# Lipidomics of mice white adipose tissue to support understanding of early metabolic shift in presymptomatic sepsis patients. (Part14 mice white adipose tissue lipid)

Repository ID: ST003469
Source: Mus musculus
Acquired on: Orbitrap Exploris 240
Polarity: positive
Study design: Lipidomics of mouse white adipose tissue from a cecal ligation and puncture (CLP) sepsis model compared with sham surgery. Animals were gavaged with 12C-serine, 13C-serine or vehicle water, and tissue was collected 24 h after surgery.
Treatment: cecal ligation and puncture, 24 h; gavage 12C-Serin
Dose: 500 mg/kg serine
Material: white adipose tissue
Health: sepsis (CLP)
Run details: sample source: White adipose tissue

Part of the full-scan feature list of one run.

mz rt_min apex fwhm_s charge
371.316 3.35 2.6e7 3 1
393.298 3.35 9.1e6 4 1
444.405 3.35 5.4e6 4 1
416.373 3.35 4.9e6 4 1
259.190 3.35 4.0e6 3 1
371.101 3.45 1.4e7 3 1
478.178 3.45 1.3e7 3 1
723.588 3.46 5.4e6 4 1
362.298 3.46 5.2e6 4 2
593.158 3.47 3.3e6 4 1
630.172 3.48 1.1e7 4 1
538.145 3.48 5.4e6 3 1
658.203 3.48 3.8e6 3 1
521.118 3.59 6.7e7 3 1
538.144 3.60 8.3e7 3 1
566.176 3.60 9.6e6 4 1
299.062 3.60 3.0e6 4 -
723.588 3.63 5.5e6 5 1
312.326 3.68 3.0e6 4 1
532.391 3.71 2.0e7 3 1
459.302 3.71 5.8e6 3 1
476.329 3.71 5.6e6 3 1
504.360 3.71 4.8e6 3 1
540.426 3.72 2.0e7 4 1
725.142 3.76 8.6e6 5 1
702.213 3.77 1.9e9 5 1
202.078 3.77 3.5e7 5 1
667.177 3.77 3.1e7 5 1
371.101 3.77 2.7e7 5 1
744.262 3.77 1.6e7 5 1
686.187 3.77 1.5e7 5 1
429.089 3.77 1.1e7 4 1
707.168 3.77 8.8e6 5 1
203.086 3.77 7.5e6 5 -
463.130 3.77 5.1e6 5 -
225.043 3.77 3.5e6 4 -
730.245 3.78 6.5e7 5 1
445.120 3.78 2.8e7 5 1
685.187 3.78 2.1e7 5 -
223.064 3.78 1.2e7 5 -
355.070 3.78 1.0e7 5 1
315.093 3.78 8.9e6 5 1
297.082 3.78 8.3e6 4 1
359.028 3.78 4.3e6 5 -
716.228 3.78 3.8e6 5 1
519.139 3.78 3.0e6 5 -
758.276 3.79 2.9e7 5 1
593.158 3.79 1.5e7 5 1
723.142 3.79 1.4e7 5 1
299.062 3.79 6.2e6 5 1
464.131 3.79 3.2e6 4 -
628.195 3.80 7.3e6 7 1
338.342 3.96 3.6e6 4 1
340.394 3.96 3.4e6 5 1
688.162 3.97 8.4e6 5 1
410.318 4.01 4.8e6 5 1
667.176 4.14 9.9e6 5 1
730.245 4.14 3.1e6 5 1
596.223 4.18 1.7e8 4 1
519.139 4.18 2.4e7 4 1
624.254 4.18 6.3e6 4 1
503.887 4.18 3.9e6 4 2
762.180 4.38 2.8e7 7 1
790.212 4.42 3.4e6 7 1
552.197 4.49 3.3e7 4 1
371.101 4.49 6.6e6 5 1
612.163 4.59 1.4e8 5 1
595.137 4.59 7.4e6 5 1
640.195 4.60 3.9e6 3 1
554.442 4.61 3.6e6 5 1
552.197 4.75 1.5e7 4 1
791.249 4.76 3.4e6 6 1
804.264 4.77 5.7e7 6 -
805.265 4.77 4.8e7 6 1
817.259 4.77 3.0e6 5 -
445.120 4.78 7.4e6 6 1
429.089 4.78 3.6e6 5 1
776.232 4.79 1.7e9 5 1
832.295 4.79 4.2e7 5 1
202.078 4.79 3.4e7 5 1
741.194 4.79 2.4e7 5 1
818.281 4.79 1.6e7 6 1
797.161 4.79 1.5e7 6 1
355.070 4.79 7.8e6 5 1
371.101 4.79 7.8e6 5 1
781.186 4.79 6.2e6 5 1
299.062 4.79 6.0e6 5 -
359.028 4.79 4.9e6 5 -
803.244 4.79 3.9e6 5 -
225.043 4.79 3.4e6 4 -
503.107 4.79 3.4e6 4 -
389.112 4.79 2.9e6 5 -
744.194 4.81 9.3e6 5 1
203.086 4.81 7.4e6 4 -
777.160 4.81 6.3e6 5 -
790.248 4.81 3.2e6 6 -
726.530 4.85 5.9e6 5 1
670.467 4.86 4.3e6 5 1
552.197 4.88 7.2e6 5 1
790.211 4.96 3.3e6 5 -
762.180 4.97 4.9e7 5 1
568.457 5.03 9.8e6 5 1
686.182 5.30 3.8e6 5 1
762.180 5.34 3.6e7 5 1
790.212 5.34 7.5e6 6 1
804.226 5.34 3.6e6 5 1
670.242 5.46 2.0e8 5 1
593.157 5.46 6.5e6 5 1
912.197 5.46 3.8e6 6 1
698.274 5.47 6.3e6 5 1
202.078 5.47 3.1e6 6 1
790.212 5.58 3.0e6 5 1
762.180 5.59 6.8e6 5 1
912.197 5.71 3.9e6 7 1
686.182 5.79 8.5e7 5 1
742.245 5.79 9.0e6 5 1
836.199 5.81 4.2e6 5 1
912.197 5.88 7.6e6 6 1
940.228 5.90 2.9e6 5 1
626.215 5.92 4.5e7 5 1
762.180 6.02 6.9e6 7 1
593.158 6.03 3.6e6 6 1
756.554 6.04 7.7e6 10 1
702.214 6.13 6.4e6 5 1
685.187 6.13 3.4e6 5 -
806.570 6.15 4.0e6 7 1
911.312 6.17 3.4e6 7 1
815.214 6.20 8.8e6 5 1
871.180 6.20 7.6e6 8 -
852.165 6.20 5.3e6 6 1
850.251 6.21 1.1e9 7 1
892.300 6.21 1.2e7 7 1
872.182 6.21 7.4e6 7 -
852.335 6.21 3.7e6 7 -
906.314 6.22 3.3e7 7 1
878.283 6.22 3.2e7 7 1
202.078 6.22 2.4e7 5 1
355.070 6.22 7.8e6 6 1
873.179 6.22 6.8e6 7 1
203.086 6.22 4.7e6 5 -
299.062 6.22 4.3e6 7 -
359.028 6.23 3.2e6 7 1
626.216 6.31 1.1e7 6 1
730.245 6.35 5.7e6 7 1
702.214 6.36 3.0e7 6 1
685.187 6.36 8.3e6 6 1
595.137 6.36 6.2e6 6 1
723.143 6.36 3.4e6 6 1
836.199 6.39 4.6e6 7 1
782.569 6.41 1.5e7 8 1
754.562 6.42 3.3e6 7 1
626.216 6.53 6.7e6 9 1
730.245 6.58 4.1e7 6 1
728.230 6.58 4.1e6 5 1
702.214 6.61 1.1e8 6 1
595.137 6.61 2.0e7 6 1
667.177 6.61 9.2e6 7 1
707.169 6.61 9.0e6 8 1
744.260 6.61 8.3e6 8 1
723.143 6.61 7.6e6 8 1
685.187 6.61 5.2e6 6 1
759.588 6.69 5.4e6 7 1
369.352 6.71 3.5e6 8 -
703.575 6.77 2.8e7 7 1
806.569 6.89 7.7e6 8 1
738.647 7.07 5.6e6 9 1
772.292 7.22 5.2e6 7 1
744.260 7.23 1.7e8 7 1
732.554 7.25 9.4e6 10 1
202.078 7.25 3.1e6 7 1
536.165 7.27 9.8e6 7 1
764.523 7.39 3.7e6 7 1
782.569 7.41 4.4e7 9 1
816.263 7.56 4.0e6 8 1
760.201 7.57 3.5e7 7 1
852.230 7.59 1.8e7 7 1
908.293 7.59 5.1e6 7 1
808.585 7.60 1.1e7 13 1
880.262 7.60 7.9e6 8 1
894.277 7.60 4.0e6 8 1
804.264 7.69 8.3e6 8 1
669.155 7.70 3.1e6 8 1
776.232 7.71 2.5e7 8 1
758.569 7.72 2.4e8 8 1
741.195 7.72 1.5e7 7 1
780.551 7.72 8.4e6 7 1
818.279 7.73 3.4e6 8 -
700.234 7.88 3.7e7 7 1
784.585 7.93 5.5e7 13 1
430.380 7.93 7.7e6 9 1
429.373 7.93 5.9e6 9 -
740.522 7.96 6.3e6 9 1
202.078 8.10 1.3e7 7 1
889.232 8.10 3.2e6 8 -
924.270 8.11 8.0e8 8 1
980.333 8.11 3.0e7 8 1
945.199 8.11 5.6e6 9 1
890.234 8.11 4.0e6 8 1
203.086 8.11 3.0e6 8 -
952.301 8.12 3.1e7 10 1
966.317 8.12 9.7e6 8 1
850.251 8.12 9.4e6 9 -
851.252 8.12 8.5e6 9 -
925.174 8.12 4.2e6 8 -
926.171 8.12 4.0e6 9 -
743.174 8.12 3.6e6 9 -
355.070 8.13 3.9e6 8 1
766.538 8.19 5.3e6 11 1
908.293 8.23 1.1e7 9 1
880.261 8.23 1.0e7 8 1
873.159 8.23 3.0e6 8 1
753.613 8.24 5.9e7 10 1
852.230 8.24 2.0e7 8 1
894.278 8.24 4.9e6 8 1
857.185 8.24 3.5e6 8 -
858.185 8.24 3.1e6 8 1
752.607 8.26 3.9e6 9 -
716.523 8.31 1.1e7 9 1
776.232 8.35 3.2e6 10 1
748.528 8.37 6.9e6 9 1
700.235 8.43 3.2e6 8 1
606.510 8.53 3.8e6 9 1
742.538 8.56 7.8e6 11 1
772.585 8.93 3.8e6 11 1
660.556 9.02 3.5e6 7 1
632.525 9.03 1.5e7 8 1
1104.171 9.03 3.0e6 12 1
637.480 9.04 6.6e6 9 1
653.454 9.04 4.8e6 8 1
724.528 9.07 9.9e6 10 1
834.601 9.17 3.3e6 11 1
734.569 9.29 1.9e7 11 1
818.279 9.59 1.2e8 9 1
760.585 9.60 4.2e7 12 1
846.311 9.60 4.0e6 10 1
926.251 9.62 3.0e6 11 1
610.184 9.63 1.1e7 9 1
538.519 9.81 3.5e6 9 1
792.554 9.86 3.6e6 10 1
810.601 9.88 3.0e7 11 1
786.601 9.90 1.2e7 14 1
834.220 9.92 1.4e7 9 1
922.218 9.92 5.6e6 9 1
894.187 9.93 2.6e7 9 1
936.233 9.93 3.1e6 9 1
984.236 10.25 8.7e6 10 1
1012.267 10.25 3.3e6 9 1
786.600 10.29 2.1e8 10 1
808.583 10.29 7.5e6 9 1
636.556 10.35 9.2e6 9 1
812.616 10.35 3.6e6 14 1
613.480 10.37 2.2e7 9 1
629.454 10.37 1.4e7 9 1
1044.203 10.37 7.3e6 10 1
1203.971 10.38 3.4e6 8 1
608.525 10.39 4.3e7 9 1
650.572 10.39 4.1e6 9 1
774.253 10.50 2.2e7 9 1
862.251 10.51 6.0e6 8 -
864.250 10.51 4.6e6 8 1
834.220 10.53 4.8e7 10 -
836.219 10.53 3.4e7 10 1
863.252 10.54 5.4e6 7 -
835.220 10.56 3.7e7 10 -
817.193 10.56 4.3e6 9 1
1019.218 10.59 3.4e6 12 1
1054.351 10.60 2.2e7 9 1
1027.321 10.60 1.9e7 11 -
1040.334 10.60 6.8e6 10 1
998.289 10.61 5.1e8 10 1
1000.178 10.61 3.1e6 10 1
202.078 10.62 9.5e6 10 -
768.554 10.63 1.5e7 11 1
744.553 10.64 3.2e6 11 1
736.543 10.65 5.2e7 10 1
1026.320 10.65 2.1e7 10 -
1028.319 10.65 1.9e7 10 1
663.454 10.65 1.3e7 10 1
708.512 10.65 1.0e7 10 1
680.480 10.66 9.0e6 10 1
722.528 10.66 5.1e6 10 1
984.237 10.80 6.1e6 11 1
608.525 11.00 4.0e6 9 1
662.572 11.01 1.3e7 10 1
834.220 11.01 4.0e6 10 1
634.541 11.02 1.0e8 9 1
639.496 11.02 3.7e7 9 1
655.470 11.02 2.0e7 11 1
676.588 11.03 8.4e6 11 1
617.514 11.03 3.9e6 9 1
1256.003 11.03 3.8e6 8 1
744.554 11.06 1.1e7 11 1
812.616 11.10 3.0e6 12 1
1044.204 11.29 3.0e6 26 1
834.220 11.52 1.3e7 11 1
984.237 12.22 4.5e6 12 1
684.203 12.38 7.1e6 11 1
920.329 12.65 4.8e6 7 1
892.298 12.67 6.8e7 11 1
788.616 12.74 1.3e7 15 1
908.238 12.77 5.7e6 11 1
1040.299 12.90 3.6e6 12 1
984.237 13.11 1.4e7 7 1
676.551 13.11 3.1e6 6 1
1012.268 13.11 2.9e6 6 1
610.541 13.17 1.7e8 4 1
615.496 13.17 5.9e7 5 1
774.253 13.17 1.8e7 3 1
631.470 13.17 1.8e7 5 1
1208.003 13.17 1.4e7 4 1
638.572 13.17 1.0e7 4 1
652.588 13.17 8.4e6 4 1
575.503 13.17 7.5e6 5 1
667.176 13.17 6.3e6 4 1
313.274 13.17 5.7e6 4 -
593.514 13.17 3.8e6 4 1
757.226 13.18 4.0e6 4 -
758.226 13.18 3.6e6 4 -
759.226 13.18 3.0e6 3 1
1100.338 13.20 2.2e7 5 1
203.086 13.20 6.6e6 4 -
1037.270 13.20 3.8e6 3 1
1072.308 13.22 9.7e8 4 1
1129.371 13.22 6.9e7 4 1
1128.370 13.22 6.0e7 4 -
202.078 13.22 3.3e7 4 1
1114.351 13.22 1.6e7 4 1
1094.236 13.22 4.9e6 4 1
1113.334 13.22 4.6e6 5 -
359.029 13.22 3.9e6 4 1
299.062 13.22 3.7e6 4 -
1099.319 13.22 3.6e6 4 -
1093.236 13.23 4.2e6 4 -
1134.254 13.23 3.7e6 8 1
355.070 13.23 3.3e6 4 -
984.237 13.24 2.1e7 8 1
1040.300 13.24 1.4e7 4 1
967.210 13.24 4.1e6 3 -
968.212 13.25 4.0e6 3 1
636.556 13.26 3.5e8 4 1
848.272 13.26 4.2e7 3 1
1260.034 13.26 1.6e7 4 1
619.530 13.26 1.1e7 3 1
746.570 13.26 8.0e6 5 1
339.289 13.26 4.8e6 4 1
337.274 13.26 4.2e6 4 -
1058.255 13.26 4.0e6 4 1
641.511 13.27 8.5e7 5 1
664.587 13.27 2.9e7 4 1
657.485 13.27 2.6e7 5 1
678.603 13.27 1.3e7 4 1
601.519 13.27 9.7e6 4 1
662.572 13.27 9.6e6 3 1
702.567 13.29 6.2e6 3 1
536.613 13.34 7.1e6 4 1
908.239 13.40 4.9e6 3 1
1044.204 13.41 8.9e6 6 1
1100.267 13.41 5.8e6 5 1
1134.254 13.42 6.3e6 6 1
1190.316 13.42 3.2e6 6 1
924.270 13.45 4.3e6 3 1
786.307 13.51 8.5e6 3 1
1026.284 13.51 4.1e6 5 1
984.237 13.52 3.1e7 4 1
1040.298 13.52 9.8e6 4 1
1012.267 13.52 5.2e6 5 1
924.270 13.56 2.3e7 4 1
994.348 13.58 7.7e6 3 1
966.317 13.59 2.2e8 3 1
1022.379 13.59 7.7e6 3 1
1012.266 13.59 4.3e6 3 1
982.258 13.61 1.3e7 4 1
1038.320 13.61 4.0e6 3 1
892.298 13.61 3.0e6 4 1
1146.327 13.63 8.3e8 3 1
1203.390 13.63 9.2e7 3 1
1174.356 13.63 1.8e7 4 1
202.078 13.63 1.6e7 4 1
1188.366 13.63 1.5e7 3 1
1147.495 13.63 6.4e6 3 -
1147.159 13.63 6.4e6 3 1
1187.353 13.63 5.5e6 4 -
1168.256 13.63 5.5e6 3 1
1147.195 13.63 5.1e6 3 -
1167.255 13.63 4.6e6 3 -
1147.462 13.63 4.2e6 3 -
1112.293 13.63 4.0e6 4 1
355.070 13.63 3.8e6 3 1
1149.193 13.63 3.6e6 3 -
299.062 13.63 3.2e6 4 -
359.028 13.63 3.1e6 4 -
203.086 13.63 3.1e6 4 -
1111.286 13.63 3.0e6 4 -
1202.389 13.64 7.3e7 3 -
1149.494 13.64 4.3e6 3 -
835.666 13.64 4.3e6 4 1
1173.338 13.64 3.2e6 3 -
1251.284 13.64 3.1e6 4 1
813.684 13.65 4.0e7 4 1
652.551 13.65 8.7e6 4 1
